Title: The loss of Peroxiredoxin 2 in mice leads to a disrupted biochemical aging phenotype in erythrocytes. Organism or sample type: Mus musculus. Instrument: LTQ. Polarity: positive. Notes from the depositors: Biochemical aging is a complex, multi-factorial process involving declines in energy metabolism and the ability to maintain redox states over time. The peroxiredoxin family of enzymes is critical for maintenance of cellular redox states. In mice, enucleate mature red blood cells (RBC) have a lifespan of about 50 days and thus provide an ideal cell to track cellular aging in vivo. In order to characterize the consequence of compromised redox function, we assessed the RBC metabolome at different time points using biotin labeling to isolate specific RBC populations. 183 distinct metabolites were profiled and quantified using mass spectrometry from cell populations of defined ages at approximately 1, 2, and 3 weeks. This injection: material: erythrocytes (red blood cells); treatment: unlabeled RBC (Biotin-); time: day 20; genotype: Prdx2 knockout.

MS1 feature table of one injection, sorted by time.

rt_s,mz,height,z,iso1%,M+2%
122,276.2,3.6e4,1,24,-
122,411.7,3.1e4,-,-,-
122,316.2,2.2e4,1,19,-
122,354.2,1.7e4,-,-,-
122,473.2,1.2e4,-,-,-
123,242.1,2.0e4,-,-,-
123,409.1,1.5e4,-,-,-
124,445.1,7.3e4,1,17,14
124,329.8,2.1e4,-,-,-
124,162.1,2.0e4,-,-,-
125,205.1,3.4e4,-,-,-
125,225.1,1.1e4,-,-,-
125,206.1,2.5e4,-,-,-
126,201.0,3.0e4,-,-,-
126,418.5,1.3e4,-,-,-
126,255.1,2.9e4,-,-,-
127,229.0,5.1e4,-,-,-
127,230.0,2.0e4,-,-,-
127,228.1,1.8e4,-,-,-
127,410.2,1.7e4,-,-,-
127,392.1,1.5e4,-,-,-
127,121.1,5.9e4,-,-,-
127,118.1,1.8e4,-,-,-
128,279.9,8.1e4,1,9,-
129,188.1,1.9e4,-,-,-
129,402.3,1.2e4,-,-,-
129,339.1,1.2e4,1,36,-
130,409.8,1.1e4,-,-,-
130,146.1,7.6e4,-,-,-
131,177.0,1.7e4,-,-,-
131,394.4,6.0e4,-,-,-
131,410.6,2.5e4,-,-,-
132,300.2,3.3e4,1,29,-
133,603.8,4.8e4,1,42,-
133,232.1,3.1e4,-,-,-
133,340.6,1.8e4,-,-,-
133,503.0,1.5e4,-,-,-
133,292.0,1.3e4,-,-,-
133,323.2,1.2e4,-,-,-
133,344.0,2.0e4,-,-,-
133,318.0,1.5e4,-,-,-
133,312.2,1.4e4,-,-,-
133,517.9,1.3e4,-,-,-
133,389.6,1.2e4,-,-,-
134,516.6,1.2e4,-,-,-
135,117.1,2.5e4,-,-,-
135,256.0,9.0e4,1,14,-
135,134.2,1.8e4,-,-,-
136,445.1,5.3e4,1,21,21
136,316.2,5.2e4,1,25,-
136,261.1,1.9e4,-,-,-
136,284.0,2.8e4,-,-,-
136,275.1,2.5e4,1,25,-
136,239.2,1.8e4,-,-,-
136,269.4,1.5e4,-,-,-
136,253.1,1.1e4,-,-,-
137,289.1,1.2e4,-,-,-
137,164.0,4.8e4,-,-,-
137,176.0,2.2e4,-,-,-
138,244.1,3.7e4,-,-,-
138,241.1,1.6e4,-,-,-
138,523.9,1.2e4,-,-,-
138,148.2,3.3e4,-,-,-
138,403.6,1.4e4,-,-,-
139,245.1,2.7e4,-,-,-
139,328.1,1.2e4,-,-,-
139,121.1,5.2e4,-,-,-
139,329.1,1.2e4,-,-,-
140,411.9,2.4e4,-,-,-
140,300.3,5.9e4,-,-,-
140,445.1,5.2e4,-,-,-
140,246.1,3.1e4,-,-,-
140,247.1,1.2e4,-,-,-
141,224.0,2.7e4,-,-,-
141,408.6,1.1e4,-,-,-
142,410.0,1.3e4,-,-,-
143,165.0,2.8e4,-,-,-
143,411.5,4.3e4,-,-,-
145,172.2,2.9e4,-,-,-
145,137.1,1.8e4,-,-,-
145,154.1,1.1e4,-,-,-
146,385.7,2.3e4,1,37,21
146,412.0,1.8e4,-,-,-
146,429.1,1.1e4,-,-,-
147,412.6,1.3e4,-,-,-
147,263.1,1.1e4,-,-,-
148,416.2,2.1e4,-,-,-
148,278.3,1.2e4,-,-,-
149,300.1,6.5e4,1,28,-
149,261.2,2.3e4,-,-,-
149,507.8,1.5e4,1,31,-
149,305.1,1.2e4,-,-,-
149,264.1,1.2e4,-,-,-
150,206.1,6.7e4,-,-,-
150,279.1,2.6e4,-,-,-
150,259.9,1.2e4,-,-,-
150,201.0,6.3e4,-,-,-
150,319.2,3.0e4,1,14,16
150,297.1,1.1e4,-,-,-
151,124.1,8.9e4,-,-,-
